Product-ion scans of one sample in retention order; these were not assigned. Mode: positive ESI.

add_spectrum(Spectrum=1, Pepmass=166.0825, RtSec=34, mz=[103.052,120.079,104.056,91.054,121.082,103.023,93.067,77.035,139.956,107.048,92.059], intensity=[100,84,13,10,10,4,4,3,2,2,2])

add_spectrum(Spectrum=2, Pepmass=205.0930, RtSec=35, mz=[118.063,146.058,143.072,142.064,115.052,132.080,144.078,170.059,130.065,117.058,188.071,91.052,119.068,159.091,128.058,171.065,155.054,103.054], intensity=[100,48,46,34,30,28,25,20,19,16,10,10,9,9,7,6,5,4])

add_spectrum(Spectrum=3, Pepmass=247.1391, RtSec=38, mz=[146.059,118.064,144.079,143.072,170.059,188.066,147.063,142.064,115.052,117.028,119.070,117.064,145.088,135.046,189.074,170.010,188.026,145.023], intensity=[100,58,43,23,16,16,10,8,8,6,5,5,5,5,5,3,2,2])

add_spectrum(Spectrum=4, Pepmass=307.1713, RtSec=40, mz=[177.054,145.027,178.057,117.031,146.030,290.158,149.064,248.137,247.138], intensity=[100,54,16,8,7,4,3,3,3])

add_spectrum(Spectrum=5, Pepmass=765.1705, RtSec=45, mz=[463.143,464.144,303.051,677.958,419.026,331.099,540.003,602.020,324.023,465.144,325.038,739.988,721.965,317.083,347.069,691.949,304.049,564.031], intensity=[100,22,11,8,6,5,5,5,5,5,5,4,4,4,4,3,3,3])

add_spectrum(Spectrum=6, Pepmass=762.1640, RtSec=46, mz=[463.143,303.051,739.959,695.974,677.964,721.957,115.040,540.015,97.027,331.094,464.147,649.103,419.021,631.095,602.026,598.015,317.081,127.039], intensity=[100,13,12,12,11,8,7,7,7,7,6,6,5,5,5,5,5,4])

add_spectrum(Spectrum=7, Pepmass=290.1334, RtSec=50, mz=[168.101,105.033,150.093,169.104,272.127,119.049,137.058,91.056,273.132,82.067,132.076,209.008,140.071,106.067,95.083,184.021,239.880], intensity=[100,18,13,13,8,5,5,4,4,4,4,3,3,3,3,3,3])

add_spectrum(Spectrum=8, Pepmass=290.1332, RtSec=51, mz=[168.101,105.032,150.090,169.104,119.048,122.094,272.128,82.064,106.036,91.050,140.070,124.112,135.070,77.038,140.109], intensity=[100,48,18,15,8,6,6,4,4,4,3,2,2,2,2])

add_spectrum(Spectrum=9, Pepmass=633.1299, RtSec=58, mz=[331.100,303.048,325.031,377.016,622.027,219.016,324.024,395.026,332.106,419.028,340.993,396.032,487.084,304.053,185.011,503.046,201.008,347.064], intensity=[100,50,26,23,21,21,20,19,13,11,10,9,9,7,7,7,7,6])

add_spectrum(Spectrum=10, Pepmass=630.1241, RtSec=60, mz=[303.049,331.100,395.027,219.017,377.020,304.053,419.029,485.038,325.026,503.043,177.004,201.005,158.995,324.023,359.007,237.027,287.047,161.015], intensity=[100,60,26,25,25,19,15,13,13,9,9,9,9,8,8,7,7,6])

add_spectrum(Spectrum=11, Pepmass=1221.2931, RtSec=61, mz=[303.050,304.053,465.102,466.106,305.051], intensity=[100,14,13,3,2])

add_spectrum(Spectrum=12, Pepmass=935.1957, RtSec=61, mz=[303.052,649.105,304.052,650.105,630.137,631.100,419.030,630.636,365.081,219.015,466.103,85.025,129.052,334.048,667.117,651.111,465.106,521.050], intensity=[100,47,19,16,16,14,13,11,9,7,6,6,6,5,5,5,5,5])

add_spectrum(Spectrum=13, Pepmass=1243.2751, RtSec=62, mz=[633.142,634.145,303.051,635.147,629.056,649.109,304.052], intensity=[100,29,12,5,4,2,2])

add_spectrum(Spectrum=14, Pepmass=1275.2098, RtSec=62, mz=[519.021,658.003,665.076,659.003,521.026,520.020,666.081,633.138,660.012,667.080,416.990,303.047,443.009,656.008,503.035,517.018,518.019,305.039], intensity=[100,92,53,29,17,16,14,13,9,9,9,8,7,7,6,6,6,6])

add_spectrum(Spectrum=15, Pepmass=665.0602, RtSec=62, mz=[622.028,623.037,392.984,519.020,417.001,443.004,428.988,520.030,391.971,391.999,388.956,356.968,442.002,374.990,390.969,416.966,602.019,387.948], intensity=[100,18,18,13,10,9,9,8,8,8,7,6,6,6,6,6,6,5])

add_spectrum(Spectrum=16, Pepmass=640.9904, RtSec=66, mz=[602.023,582.014,601.949,540.000,622.032,518.015,603.036,455.991,562.013,393.980,597.968,373.970,604.001,248.980,637.974], intensity=[100,13,11,11,9,9,9,8,7,7,7,6,6,5,5])

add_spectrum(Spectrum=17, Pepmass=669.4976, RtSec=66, mz=[622.028,602.022,540.008,623.036,477.994,582.037,603.035,257.086,176.979], intensity=[100,28,21,13,13,6,6,5,5])

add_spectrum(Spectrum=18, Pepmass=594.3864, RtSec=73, mz=[576.389,255.210,577.392,435.274,256.210,147.112,547.361,576.306,161.126,149.095,436.272,574.385,287.053,145.048,145.097,519.329,273.219,578.403], intensity=[100,62,46,28,13,9,9,9,9,9,8,8,7,6,6,6,6,6])

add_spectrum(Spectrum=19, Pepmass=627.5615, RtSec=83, mz=[624.034,625.040,622.024,542.008,361.026,623.034,287.046,541.000,379.034,201.003,623.952,161.015,624.956,415.977,416.966,540.009,206.982,158.998], intensity=[100,42,40,22,21,13,13,10,9,6,6,6,6,5,5,5,5,5])

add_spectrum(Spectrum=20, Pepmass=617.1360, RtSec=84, mz=[331.098,287.054,540.006,332.099,309.027,475.986,361.029,558.016,351.964,455.992,219.021,335.170,471.080,403.038,393.972,343.006,308.032,402.058], intensity=[100,31,30,23,16,16,15,14,13,12,12,11,11,10,9,9,9,9])

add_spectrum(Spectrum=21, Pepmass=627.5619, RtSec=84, mz=[624.037,622.029,361.021,625.036,379.038,623.029,542.003,287.060,362.031,325.001,477.994,539.999,479.991,203.022,177.007,237.027,404.041,317.060], intensity=[100,64,30,26,24,20,17,11,11,9,9,8,7,7,6,6,5,5])

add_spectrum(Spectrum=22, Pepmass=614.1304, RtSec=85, mz=[331.104,287.055,361.023,379.035,308.030,303.044,158.994,309.041,309.018,288.054,362.019,219.017,469.038,332.097,140.981,403.028,203.017,307.064], intensity=[100,94,33,32,22,20,18,15,14,14,13,12,12,12,11,10,10,9])

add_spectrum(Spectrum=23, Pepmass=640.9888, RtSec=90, mz=[602.020,540.002,603.020,637.982,455.980,582.026,601.948,622.030,518.001,538.001,357.226,457.979,619.955,371.970,352.023,519.014,583.022,331.965], intensity=[100,18,16,12,10,9,7,7,6,6,6,5,5,5,5,5,5,5])

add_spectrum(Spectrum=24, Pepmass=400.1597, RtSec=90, mz=[221.107,133.967,115.959,222.111,131.972,247.930,352.203,151.979,313.942,373.965,393.962,329.958,247.127,375.957,245.935,309.953,117.961,290.917], intensity=[100,53,51,19,15,14,13,12,11,11,11,10,10,10,9,9,9,8])

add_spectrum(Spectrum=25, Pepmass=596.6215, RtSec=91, mz=[287.054,576.390,577.398,288.056,213.091,594.402,263.134,289.056,466.186,161.128,329.391,355.197,576.313,213.068,288.188,263.084], intensity=[100,85,25,24,11,9,8,6,6,6,6,6,5,5,5,5])

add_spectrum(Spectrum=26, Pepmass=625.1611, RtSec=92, mz=[622.028,623.031,540.005,477.988,558.015,541.008,393.971,475.993,455.987,331.954,415.972,413.975], intensity=[100,35,16,7,6,5,4,4,4,3,3,2])

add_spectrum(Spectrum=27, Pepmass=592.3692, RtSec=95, mz=[574.375,576.391,575.376,287.051,577.387,592.377,112.074,576.344,161.128,356.193,107.081,435.278,140.105,178.062,251.190,355.190,288.054,255.212], intensity=[100,69,48,29,18,15,11,11,11,9,8,8,7,7,6,6,6,6])

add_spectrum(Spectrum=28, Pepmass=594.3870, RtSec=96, mz=[576.391,577.395,574.375,575.373,112.074,578.393,255.212,253.191,287.055,147.116,433.252,592.386,254.198,84.079,161.132,435.269,145.052,124.110], intensity=[100,44,37,12,11,7,7,7,6,4,4,3,3,3,3,3,3,2])

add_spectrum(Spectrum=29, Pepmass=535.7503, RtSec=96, mz=[527.763,112.075,414.334,528.263,528.766,253.192,415.342,145.046,85.030,161.132,109.029,124.112,526.741,157.103,163.061,479.140,133.047,259.082], intensity=[100,37,34,32,29,13,12,10,9,9,9,8,8,8,8,8,7,7])

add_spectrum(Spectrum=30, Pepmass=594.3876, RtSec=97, mz=[576.389,577.392,112.074,574.372,578.393,255.209,575.374,253.196], intensity=[100,37,12,7,7,5,3,3])

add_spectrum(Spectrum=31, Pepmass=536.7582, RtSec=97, mz=[527.765,528.266,112.075,414.338,528.766,415.340,529.273,526.754,161.131,145.049,149.094,479.144,97.026,457.207,163.062,113.075,456.198,159.116], intensity=[100,62,27,23,22,9,6,6,5,4,4,3,3,3,3,3,3,3])

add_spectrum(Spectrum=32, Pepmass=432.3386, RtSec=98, mz=[414.336,415.338,112.073,273.222,161.132,412.328,416.341,255.204,145.097,271.206], intensity=[100,27,17,5,5,5,3,3,3,2])

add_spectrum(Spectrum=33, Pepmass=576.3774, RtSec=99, mz=[112.075,276.996,414.334,379.028,124.112,255.208,416.338,161.135,380.020,234.984,558.373,216.975,415.338,301.001,213.164,337.198,159.119,319.022], intensity=[100,30,27,21,20,20,15,14,14,13,12,12,12,10,10,10,9,8])

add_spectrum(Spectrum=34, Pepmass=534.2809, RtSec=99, mz=[527.762,528.266,414.334,112.074,528.766,415.338,145.048,113.080,479.139,456.703,329.083,124.110,255.212,127.037,527.259,161.130,253.196,526.757], intensity=[100,42,38,30,12,12,8,4,4,4,3,3,3,3,3,3,3,3])

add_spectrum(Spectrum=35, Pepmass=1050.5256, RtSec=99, mz=[1032.538,1033.543,1034.546,1030.530,1035.547,112.073,1032.368,163.059], intensity=[100,48,15,3,3,2,2,2])

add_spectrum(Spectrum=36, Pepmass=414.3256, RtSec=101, mz=[221.105,247.121,222.111,366.177,112.078,331.214,339.218,337.222,269.074,193.033,173.094,121.103,196.101,255.209], intensity=[100,25,15,14,7,7,5,4,4,4,3,3,3,3])

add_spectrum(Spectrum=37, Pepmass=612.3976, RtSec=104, mz=[576.389,255.212,577.395,435.272,594.398,436.279,161.133,273.217,595.399,256.213,303.054,578.395,576.283,163.108,233.193,149.096,173.125,140.106], intensity=[100,44,34,22,19,11,10,10,9,8,7,6,4,4,4,4,3,3])

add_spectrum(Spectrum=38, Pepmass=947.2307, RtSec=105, mz=[303.047,207.064,507.090,603.111,639.136,621.124,321.096,479.102,622.127,304.052,275.090,247.096,339.085,491.099,508.102,604.119,640.169,367.082], intensity=[100,99,58,44,43,36,22,18,17,15,14,11,9,9,9,8,8,8])

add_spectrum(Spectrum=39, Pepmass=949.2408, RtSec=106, mz=[303.049,207.065,639.137,507.093,621.128,603.115,304.057,321.097,275.095,479.094,508.096,167.034,175.038,622.123,604.118,640.144,207.030,208.072], intensity=[100,77,20,20,18,14,14,13,10,9,9,8,7,7,6,5,5,5])

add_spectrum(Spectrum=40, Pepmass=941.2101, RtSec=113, mz=[639.191,177.052,303.050,640.193,331.081,291.093,763.295,622.009,641.184,304.050,340.220,489.096,403.995,571.339,325.040], intensity=[100,39,26,24,10,8,7,6,6,6,6,6,5,5,5])

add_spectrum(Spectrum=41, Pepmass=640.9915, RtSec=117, mz=[602.022,603.024,582.023,393.971,455.983,562.008,637.974,517.997,540.012,374.972,601.917,339.215,347.939,519.968,619.968,124.992,259.103,121.101], intensity=[100,23,14,10,8,8,8,8,8,6,6,6,6,6,5,5,5,5])

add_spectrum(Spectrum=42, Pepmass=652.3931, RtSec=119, mz=[592.385,255.210,593.385,574.373,634.394,435.275,545.346,575.376,273.222,161.094,546.354,161.133,256.214,594.407,165.091,196.136,436.271,563.369], intensity=[100,40,40,31,24,21,21,12,10,10,10,8,8,6,6,6,5,5])

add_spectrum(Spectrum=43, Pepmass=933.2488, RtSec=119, mz=[287.055,207.067,288.061,275.087,175.038,321.096,167.037,208.067,287.009,276.090,249.079,181.048,303.045,289.062,622.044,145.048,219.067,257.076], intensity=[100,55,18,9,8,8,7,6,5,5,5,4,4,3,3,3,3,3])

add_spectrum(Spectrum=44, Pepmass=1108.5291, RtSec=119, mz=[1048.531,1049.533,1050.532,1030.515,163.060,1090.541,145.050,1048.449,273.226,121.061,1090.492,1051.553,178.120,622.018,255.210,472.347,1091.545,164.111], intensity=[100,48,21,18,15,14,13,13,12,10,8,8,8,8,7,7,7,7])

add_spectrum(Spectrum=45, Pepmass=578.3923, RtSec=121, mz=[255.211,560.393,161.132,256.213,576.387,435.274,561.398,273.220,114.089,147.116,126.125,253.193,436.284,159.115,173.131,562.404,124.110,135.115], intensity=[100,41,28,23,21,20,19,13,11,9,8,6,6,5,5,4,4,3])

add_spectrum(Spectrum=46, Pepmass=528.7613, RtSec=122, mz=[416.353,161.131,457.204,255.213,520.265,519.766,145.048,417.359,457.710,479.136,147.115,127.038,145.099,114.089,115.034,133.100,256.213,418.358], intensity=[100,65,64,42,40,36,32,27,25,23,20,14,13,13,12,11,11,11])

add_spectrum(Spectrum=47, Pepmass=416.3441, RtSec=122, mz=[273.221,161.132,255.209,398.340,399.345,147.118,274.223,133.100,199.146,159.116,173.130,256.211,114.091,162.134,126.129,124.109,135.117,131.082], intensity=[100,91,74,71,24,19,15,14,14,12,11,10,10,9,8,7,7,5])

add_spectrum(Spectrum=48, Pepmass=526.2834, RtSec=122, mz=[416.353,255.209,161.133,417.357,145.049,519.766,479.139,457.204,520.266,97.027,457.708,127.039,147.115,115.037,124.109,145.100,114.089,256.213], intensity=[100,42,38,27,25,21,19,19,16,14,12,11,11,9,9,8,7,6])

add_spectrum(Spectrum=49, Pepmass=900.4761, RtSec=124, mz=[287.056,177.053,255.211,291.083,414.329,245.080,163.057,415.353,309.107,167.037,288.045,127.036,595.111,449.105,97.028,292.089,273.224,339.005], intensity=[100,45,17,14,12,11,10,10,9,9,9,8,8,7,7,6,6,6])

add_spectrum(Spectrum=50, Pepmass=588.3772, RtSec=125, mz=[570.378,136.112,558.018,568.364,253.195,586.372,140.106,586.050,134.094,255.215,559.028,569.369,571.392,408.678,138.127,367.079,570.453,211.097], intensity=[100,62,62,56,55,46,39,30,26,25,21,21,19,19,17,14,14,13])

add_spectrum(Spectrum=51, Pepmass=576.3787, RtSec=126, mz=[255.210,161.133,256.212,396.326,414.339,435.277,273.220,147.116,142.122,560.395,135.117,133.101,145.049,162.134,574.365,436.274,97.025,159.116], intensity=[100,34,26,21,20,19,14,11,10,9,8,7,7,7,6,6,5,5])

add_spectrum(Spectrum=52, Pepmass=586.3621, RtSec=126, mz=[568.361,136.110,569.369,134.097,558.022,253.193,570.375,157.100,254.197,135.103,145.102,133.100,388.298,271.208,147.115,137.111,109.103,171.115], intensity=[100,75,45,38,21,17,15,15,11,9,8,7,6,6,6,6,6,5])

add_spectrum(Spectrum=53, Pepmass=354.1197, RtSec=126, mz=[210.037,253.080,221.108,279.094,254.081,211.039,247.126,222.111,209.030,255.072,280.099,212.033], intensity=[100,64,40,23,13,13,9,8,5,5,5,4])

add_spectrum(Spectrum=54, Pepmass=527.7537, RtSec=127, mz=[527.759,161.132,414.333,457.204,255.209,145.047,142.123,145.102,127.039,97.028,173.130,273.218,525.749,415.339,479.145,147.121,141.113,119.084], intensity=[100,86,43,35,31,19,18,18,18,16,14,13,13,12,11,11,11,10])

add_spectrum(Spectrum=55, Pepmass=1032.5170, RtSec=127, mz=[255.211,414.333,127.037,1029.519,163.056,115.036,396.324,415.347,145.047,1028.504,273.223,1030.509,325.112,256.203,435.277,397.331,576.385,597.338], intensity=[100,71,67,59,48,48,47,40,39,36,29,28,23,23,22,20,20,18])

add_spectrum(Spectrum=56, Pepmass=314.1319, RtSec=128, mz=[177.054,145.028,121.063,117.032,178.057,149.060,103.052,122.068,93.068,146.031,89.036,186.053,194.084,163.037,162.032,202.109,135.043,134.036], intensity=[100,97,64,30,17,13,12,12,9,7,5,5,4,4,4,4,4,3])

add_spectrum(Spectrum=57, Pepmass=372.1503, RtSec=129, mz=[176.081,148.050,177.085,148.086,149.053,247.928,271.934,133.076,355.958], intensity=[100,56,14,12,4,4,2,2,2])

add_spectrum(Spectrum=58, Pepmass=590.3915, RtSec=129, mz=[588.388,570.377,255.210,136.111,571.380,140.106,435.275,161.133,574.375,273.223,134.093,572.383,256.213,147.118,137.117,575.373,570.313,253.195], intensity=[100,90,77,48,38,27,23,23,19,19,18,13,12,10,8,8,8,7])

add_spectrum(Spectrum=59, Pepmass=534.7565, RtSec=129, mz=[134.095,140.105,136.110,255.207,525.262,135.099,161.134,524.759,457.202,127.039,164.105,145.045,97.028,527.260,526.755,457.708,512.757,408.326], intensity=[100,69,44,34,24,21,19,18,12,12,11,10,9,9,9,9,9,8])

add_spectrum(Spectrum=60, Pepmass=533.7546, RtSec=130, mz=[134.095,533.761,140.106,161.130,136.111,255.208,135.101,426.332,273.217,524.751,457.205,435.275,526.760,145.050,164.105,527.265,479.138,337.209], intensity=[100,47,45,38,28,25,22,19,19,17,15,13,13,13,12,11,11,7])

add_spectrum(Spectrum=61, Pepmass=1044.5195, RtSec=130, mz=[1044.533,1026.512,273.221,140.105,435.281,145.049,603.074,255.209,325.109,303.046,1030.527,145.024,1027.531,271.209,412.316,259.080,392.291,295.100], intensity=[100,13,11,10,7,7,7,7,6,6,5,5,5,5,4,4,4,4])

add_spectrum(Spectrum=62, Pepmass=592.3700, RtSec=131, mz=[255.211,140.106,435.275,574.374,161.131,256.213,575.376,147.116,273.222,253.192,436.279,164.104,590.394,159.114,141.110,145.100,572.360,173.132], intensity=[100,59,41,34,22,20,16,13,10,9,8,6,6,6,5,5,5,4])

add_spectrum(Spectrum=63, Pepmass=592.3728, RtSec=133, mz=[255.210,140.106,574.370,161.132,435.273,256.213,273.221,436.276,306.112,575.383,576.389,307.115,147.114,253.192,164.106,173.129,546.379,577.393], intensity=[100,49,29,29,22,21,17,16,14,13,10,9,8,6,6,6,5,4])

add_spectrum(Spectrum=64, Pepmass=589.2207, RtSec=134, mz=[306.110,255.209,140.105,307.112,574.376,253.194,435.277,273.222,558.006,271.205,161.128,358.104,412.321,433.272,109.103,308.123,147.115,159.117], intensity=[100,56,30,25,18,12,10,6,6,5,5,5,5,4,4,4,4,3])

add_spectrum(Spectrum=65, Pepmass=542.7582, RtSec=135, mz=[414.340,253.194,157.102,415.336,127.039,161.132,509.150,126.128,145.102,197.129,275.992,145.053,378.026,533.768,124.110,147.118,211.147,271.210], intensity=[100,58,47,45,32,29,28,24,24,23,22,19,18,16,15,14,14,14])

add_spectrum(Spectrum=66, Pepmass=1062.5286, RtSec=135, mz=[414.335,396.327,145.049,576.389,415.340,163.059,253.193,410.307,397.330,271.204,284.123,164.105,900.500,325.112,306.098,572.379,97.028,156.101], intensity=[100,57,44,39,36,30,27,24,21,19,17,16,14,13,12,11,10,10])

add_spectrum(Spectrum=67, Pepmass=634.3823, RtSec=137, mz=[574.374,253.195,575.376,545.348,271.206,149.095,433.259,616.384,254.197,556.364,157.100,576.381,546.350,163.111,131.085,147.116,617.386,434.260], intensity=[100,49,34,17,17,15,11,10,9,9,8,7,6,5,5,5,4,3])

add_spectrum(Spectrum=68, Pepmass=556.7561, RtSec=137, mz=[526.756,527.257,456.197,253.195,149.094,527.757,157.100,163.111,456.700,412.319,131.083,518.243,479.137,517.749,472.343,271.204,121.100,518.750], intensity=[100,52,37,32,23,21,19,15,13,13,12,11,10,9,9,9,8,7])

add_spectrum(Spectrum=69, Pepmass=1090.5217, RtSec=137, mz=[1030.524,1031.528,1032.525,253.196,163.059,145.048,271.206,412.320,149.095,365.281,394.311,295.103,1072.543,574.370,115.038,383.295,325.111,180.138], intensity=[100,50,20,13,8,8,8,7,6,6,6,5,5,5,5,4,4,3])

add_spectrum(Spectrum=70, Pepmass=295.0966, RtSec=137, mz=[97.027,115.037,85.028,127.037,109.026,145.049,98.032,133.050,103.036,163.061,131.050,181.046,113.017,193.045,128.040,121.020,123.042,223.055], intensity=[100,73,42,25,14,13,13,9,5,4,4,3,3,3,3,3,3,3])

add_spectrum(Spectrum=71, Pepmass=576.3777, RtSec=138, mz=[253.195,558.379,559.382,157.100,271.206,254.198,147.116,114.090,159.116,126.127,133.100,109.100,124.111,560.384,145.100,121.099,171.116,433.258], intensity=[100,98,35,31,21,20,14,12,11,11,8,7,7,6,6,6,6,6])

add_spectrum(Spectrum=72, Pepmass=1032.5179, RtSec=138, mz=[414.336,396.325,576.389,415.339,253.195,145.048,163.059,397.329,577.393,271.205,295.102,325.112,900.496,870.483,133.049,127.038,1014.528], intensity=[100,51,39,28,22,17,16,14,13,11,9,8,8,7,6,6,5])

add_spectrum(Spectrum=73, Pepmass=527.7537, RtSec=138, mz=[518.759,519.258,414.337,456.199,253.194,157.101,519.760,456.701,145.048,415.339,461.743,479.137,126.126,147.116,159.116,115.037,127.038,124.110], intensity=[100,62,59,52,42,25,24,22,18,18,18,16,13,12,10,10,10,10])

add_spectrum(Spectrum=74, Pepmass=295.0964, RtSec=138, mz=[97.027,85.025,115.036,127.038,109.026,145.047,87.041,133.045,169.045,139.036,116.036,159.017,81.032,205.047,175.045,175.076,95.005,153.017], intensity=[100,73,68,20,12,11,10,10,5,4,4,4,4,4,4,4,4,4])

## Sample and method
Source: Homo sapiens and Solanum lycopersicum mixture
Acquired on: maXis
Sample: serum percent: 25; extract: 70/30 methanol/water, SPE Oasis HLB; material: mixture of human serum (NIST SRM 1950), human fecal extracts and tomato seedling extract
Dataset: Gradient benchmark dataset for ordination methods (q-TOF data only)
